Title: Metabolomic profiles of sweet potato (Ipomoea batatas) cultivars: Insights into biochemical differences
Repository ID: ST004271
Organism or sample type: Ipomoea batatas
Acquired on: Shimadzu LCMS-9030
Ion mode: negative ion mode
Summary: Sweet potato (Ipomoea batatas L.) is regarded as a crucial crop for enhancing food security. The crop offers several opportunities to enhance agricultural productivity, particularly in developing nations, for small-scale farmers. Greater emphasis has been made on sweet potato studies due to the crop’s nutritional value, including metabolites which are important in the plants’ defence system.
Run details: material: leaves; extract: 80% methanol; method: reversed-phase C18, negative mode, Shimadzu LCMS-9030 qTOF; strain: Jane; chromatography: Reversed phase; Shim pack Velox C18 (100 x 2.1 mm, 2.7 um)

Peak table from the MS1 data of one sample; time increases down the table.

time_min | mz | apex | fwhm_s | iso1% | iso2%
7.37 | 448.0468 | 1.4e3 | 10 | - | -
7.37 | 448.0811 | 1.4e3 | 8 | - | -
7.37 | 447.7835 | 1.2e3 | 10 | - | -
7.38 | 922.5240 | 3.9e3 | 6 | - | -
7.38 | 543.2137 | 3.7e3 | 16 | - | -
7.38 | 446.1270 | 3.4e3 | 8 | - | -
7.38 | 446.9205 | 1.9e3 | 4 | - | -
7.38 | 447.1223 | 1.7e3 | 9 | - | -
7.38 | 975.4056 | 1.4e3 | 8 | - | -
7.38 | 842.4701 | 1.4e3 | 7 | - | -
7.38 | 508.1489 | 1.2e3 | 6 | - | -
7.38 | 447.9826 | 1.2e3 | 10 | - | -
7.38 | 481.8608 | 1.1e3 | 3 | - | -
7.38 | 446.7462 | 3.6e3 | 10 | - | -
7.38 | 927.5032 | 2.9e3 | 5 | 49 | -
7.38 | 555.3992 | 2.0e3 | 3 | 70 | -
7.38 | 595.4183 | 1.9e3 | 2 | - | -
7.38 | 447.1732 | 1.8e3 | 11 | - | -
7.38 | 481.4885 | 1.3e3 | 2 | - | -
7.39 | 566.1349 | 2.8e3 | 10 | 37 | -
7.39 | 889.4793 | 2.3e3 | 12 | - | -
7.39 | 447.0019 | 2.2e3 | 10 | - | -
7.39 | 445.1023 | 2.1e3 | 2 | - | -
7.39 | 446.8951 | 1.9e3 | 9 | - | -
7.39 | 555.2027 | 4.5e3 | 1 | - | -
7.39 | 556.4019 | 3.8e3 | 4 | - | -
7.39 | 556.0563 | 2.3e3 | 2 | - | -
7.39 | 885.5078 | 1.1e3 | 6 | - | -
7.39 | 556.2129 | 3.4e3 | 2 | 39 | -
7.39 | 477.3984 | 1.9e3 | 2 | - | -
7.39 | 556.5714 | 1.3e3 | 2 | - | -
7.39 | 443.4275 | 1.1e3 | 2 | - | -
7.40 | 481.3899 | 4.2e3 | 6 | - | -
7.40 | 446.5999 | 3.5e3 | 14 | - | -
7.40 | 565.1392 | 2.5e3 | 11 | - | -
7.40 | 596.4121 | 1.8e3 | 1 | - | -
7.40 | 556.8075 | 1.7e3 | 8 | - | -
7.40 | 645.0876 | 1.6e3 | 5 | 49 | -
7.40 | 447.3298 | 1.2e3 | 3 | - | -
7.40 | 447.5803 | 2.6e3 | 8 | - | -
7.40 | 447.6391 | 2.3e3 | 10 | - | -
7.40 | 557.3918 | 1.8e3 | 1 | - | -
7.40 | 557.0016 | 1.7e3 | 4 | - | -
7.40 | 433.3345 | 1.3e3 | 9 | - | -
7.41 | 445.6036 | 3.5e3 | 9 | - | -
7.41 | 556.8569 | 2.2e3 | 5 | 65 | -
7.41 | 555.9429 | 1.8e3 | 3 | - | -
7.41 | 278.1619 | 3.2e3 | 2 | - | -
7.41 | 555.9878 | 2.8e3 | 3 | - | -
7.41 | 556.2346 | 2.2e3 | 3 | - | -
7.41 | 557.1616 | 2.2e3 | 5 | - | -
7.41 | 447.5483 | 1.8e3 | 3 | - | -
7.41 | 555.6847 | 1.7e3 | 3 | - | -
7.41 | 556.7767 | 1.4e3 | 8 | 92 | -
7.41 | 963.5208 | 1.8e3 | 7 | - | -
7.41 | 434.3534 | 1.7e3 | 1 | - | -
7.41 | 556.8370 | 1.5e3 | 5 | - | -
7.41 | 556.7205 | 1.4e3 | 8 | - | -
7.41 | 443.0585 | 1.2e3 | 1 | - | -
7.42 | 557.4162 | 2.2e3 | 8 | 42 | -
7.42 | 559.2908 | 2.1e3 | 12 | - | -
7.42 | 555.6586 | 1.7e3 | 3 | - | -
7.42 | 556.9430 | 1.6e3 | 4 | - | -
7.42 | 557.9694 | 1.2e3 | 3 | - | -
7.42 | 448.5400 | 1.3e3 | 8 | - | -
7.42 | 557.3721 | 1.2e3 | 8 | - | -
7.43 | 445.1704 | 1.8e3 | 4 | - | -
7.43 | 556.8873 | 1.6e3 | 6 | - | -
7.43 | 556.6896 | 1.5e3 | 9 | - | -
7.43 | 556.4950 | 1.5e3 | 5 | - | -
7.43 | 989.5303 | 1.5e3 | 6 | 51 | -
7.43 | 555.4867 | 1.5e3 | 4 | 138 | -
7.43 | 556.2471 | 1.1e3 | 2 | - | -
7.43 | 557.8888 | 1.1e3 | 2 | - | -
7.43 | 476.4015 | 3.0e3 | 4 | - | -
7.43 | 556.2045 | 3.0e3 | 3 | - | -
7.43 | 556.1131 | 2.7e3 | 2 | - | -
7.43 | 481.4066 | 1.8e3 | 4 | - | -
7.43 | 446.9429 | 1.8e3 | 9 | - | -
7.43 | 556.6058 | 1.2e3 | 2 | - | -
7.43 | 545.2928 | 4.1e3 | 3 | - | -
7.43 | 445.5769 | 3.8e3 | 12 | - | -
7.43 | 433.3476 | 1.9e3 | 3 | - | -
7.43 | 556.7479 | 1.4e3 | 5 | - | -
7.43 | 557.0708 | 1.4e3 | 8 | 53 | -
7.43 | 555.6313 | 1.3e3 | 7 | - | -
7.44 | 655.2104 | 1.3e3 | 8 | - | -
7.44 | 561.1581 | 1.3e3 | 11 | - | -
7.44 | 556.0205 | 1.7e3 | 4 | - | -
7.44 | 447.7196 | 1.7e3 | 5 | - | -
7.44 | 555.5914 | 1.1e3 | 2 | - | -
7.45 | 555.9745 | 2.9e3 | 2 | - | -
7.45 | 555.7651 | 2.4e3 | 3 | 108 | -
7.45 | 557.0349 | 1.6e3 | 7 | - | -
7.45 | 445.9246 | 3.4e3 | 11 | - | -
7.45 | 447.3469 | 1.4e3 | 5 | - | -
7.45 | 985.4985 | 1.1e3 | 10 | - | -
7.45 | 407.3469 | 1.5e3 | 2 | - | -
7.46 | 555.2118 | 3.4e3 | 3 | 98 | -
7.46 | 446.0982 | 2.8e3 | 4 | - | -
7.46 | 556.9725 | 1.7e3 | 8 | - | -
7.46 | 556.5555 | 1.2e3 | 3 | - | -
7.46 | 555.7783 | 3.0e3 | 4 | - | -
7.46 | 555.9146 | 2.9e3 | 1 | - | -
7.46 | 556.5280 | 2.0e3 | 2 | - | -
7.46 | 555.5048 | 1.7e3 | 3 | 101 | -
7.46 | 556.6609 | 1.3e3 | 2 | - | -
7.47 | 605.2423 | 2.2e3 | 7 | - | -
7.47 | 599.1707 | 1.3e3 | 19 | - | -
7.47 | 433.3609 | 4.4e3 | 2 | - | -
7.47 | 556.1769 | 3.5e3 | 3 | - | -
7.47 | 446.0514 | 1.7e3 | 5 | - | -
7.47 | 445.0915 | 1.2e3 | 2 | - | -
7.47 | 445.8755 | 3.1e3 | 3 | - | -
7.47 | 445.1597 | 2.4e3 | 2 | - | -
7.47 | 556.9173 | 2.0e3 | 4 | - | -
7.47 | 555.5987 | 1.6e3 | 2 | - | -
7.47 | 446.4462 | 1.5e3 | 6 | - | -
7.48 | 556.0434 | 1.5e3 | 5 | 94 | -
7.48 | 555.4512 | 4.1e3 | 10 | - | -
7.48 | 573.2957 | 2.9e3 | 9 | 24 | -
7.48 | 475.2088 | 2.2e3 | 10 | - | -
7.48 | 556.1535 | 3.2e3 | 4 | - | -
7.49 | 555.7928 | 1.7e3 | 1 | - | -
7.49 | 556.0109 | 1.6e3 | 1 | - | -
7.49 | 445.6358 | 1.5e3 | 5 | - | -
7.49 | 555.5642 | 1.5e3 | 6 | - | -
7.49 | 606.2451 | 1.2e3 | 8 | - | -
7.49 | 875.4479 | 1.7e3 | 15 | - | -
7.49 | 545.3064 | 1.5e3 | 2 | - | -
7.50 | 624.2765 | 1.9e3 | 18 | - | -
7.50 | 555.9249 | 1.9e3 | 1 | - | -
7.50 | 445.1435 | 1.6e3 | 2 | - | -
7.50 | 556.4072 | 4.0e3 | 1 | - | -
7.50 | 434.3486 | 1.1e3 | 2 | - | -
7.50 | 555.9891 | 1.8e3 | 2 | - | -
7.51 | 445.9704 | 2.4e3 | 4 | - | -
7.51 | 555.7801 | 1.7e3 | 1 | 126 | -
7.51 | 555.8800 | 1.6e3 | 5 | - | -
7.51 | 556.0713 | 1.4e3 | 4 | - | -
7.51 | 555.8512 | 1.4e3 | 5 | - | -
7.51 | 445.4193 | 1.3e3 | 1 | - | -
7.51 | 557.1691 | 1.6e3 | 3 | - | -
7.52 | 738.5098 | 1.6e3 | 24 | - | -
7.52 | 445.8061 | 1.4e3 | 2 | - | -
7.52 | 447.7268 | 1.1e3 | 2 | - | -
7.53 | 556.5307 | 1.6e3 | 2 | - | -
7.53 | 556.8563 | 1.4e3 | 2 | - | -
7.53 | 353.2492 | 1.9e3 | 6 | - | -
7.53 | 555.6781 | 1.3e3 | 2 | - | -
7.53 | 459.2522 | 1.2e3 | 9 | - | -
7.53 | 581.2116 | 1.7e3 | 4 | - | -
7.53 | 521.1626 | 1.4e3 | 7 | - | -
7.54 | 556.1770 | 2.7e3 | 4 | - | -
7.54 | 555.1867 | 4.2e3 | 2 | - | -
7.54 | 637.2590 | 1.3e3 | 7 | - | -
7.54 | 555.7235 | 1.3e3 | 1 | - | -
7.54 | 565.1935 | 1.3e3 | 21 | - | -
7.54 | 556.4954 | 1.1e3 | 4 | - | -
7.55 | 327.1838 | 2.0e3 | 13 | - | -
7.55 | 556.2295 | 1.7e3 | 4 | - | -
7.55 | 555.7790 | 2.2e3 | 3 | - | -
7.55 | 527.3024 | 2.0e3 | 7 | - | -
7.55 | 927.5024 | 1.1e3 | 3 | 58 | -
7.56 | 855.4803 | 4.0e3 | 5 | 46 | -
7.56 | 556.4114 | 3.9e3 | 4 | - | -
7.56 | 475.2479 | 1.1e3 | 8 | - | -
7.56 | 555.5609 | 1.9e3 | 1 | - | -
7.56 | 445.7103 | 1.6e3 | 1 | - | -
7.56 | 445.7889 | 2.7e3 | 1 | - | -
7.57 | 477.2242 | 2.3e3 | 8 | - | -
7.57 | 556.4442 | 2.1e3 | 3 | 93 | -
7.57 | 445.5914 | 1.9e3 | 2 | - | -
7.57 | 445.9343 | 1.5e3 | 2 | - | -
7.57 | 555.4005 | 1.6e3 | 7 | - | -
7.57 | 445.8214 | 1.5e3 | 2 | - | -
7.58 | 446.3581 | 4.0e3 | 3 | - | -
7.58 | 556.2060 | 2.3e3 | 1 | - | -
7.58 | 556.1469 | 2.2e3 | 1 | - | -
7.58 | 481.7540 | 1.5e3 | 1 | - | -
7.58 | 556.8378 | 1.2e3 | 4 | - | -
7.58 | 481.1597 | 1.2e3 | 1 | - | -
7.58 | 445.6837 | 2.2e3 | 2 | - | -
7.58 | 445.9607 | 2.0e3 | 1 | - | -
7.58 | 555.6059 | 1.5e3 | 1 | - | -
7.59 | 555.7261 | 1.2e3 | 2 | - | -
7.59 | 691.2604 | 1.2e3 | 14 | 59 | -
7.59 | 636.2556 | 4.3e3 | 7 | - | -
7.59 | 555.1167 | 2.1e3 | 2 | - | -
7.59 | 556.0965 | 1.7e3 | 3 | - | -
7.59 | 481.8066 | 1.2e3 | 1 | - | -
7.59 | 408.1617 | 2.0e3 | 8 | - | -
7.59 | 555.5330 | 1.7e3 | 3 | - | -
7.59 | 445.8906 | 1.6e3 | 1 | - | -
7.59 | 617.2339 | 1.2e3 | 7 | - | -
7.60 | 555.9370 | 1.2e3 | 2 | - | -
7.60 | 481.4078 | 2.4e3 | 9 | - | -
7.60 | 482.3824 | 2.1e3 | 4 | - | -
7.60 | 550.2489 | 1.6e3 | 9 | - | -
7.60 | 556.1192 | 1.4e3 | 2 | - | -
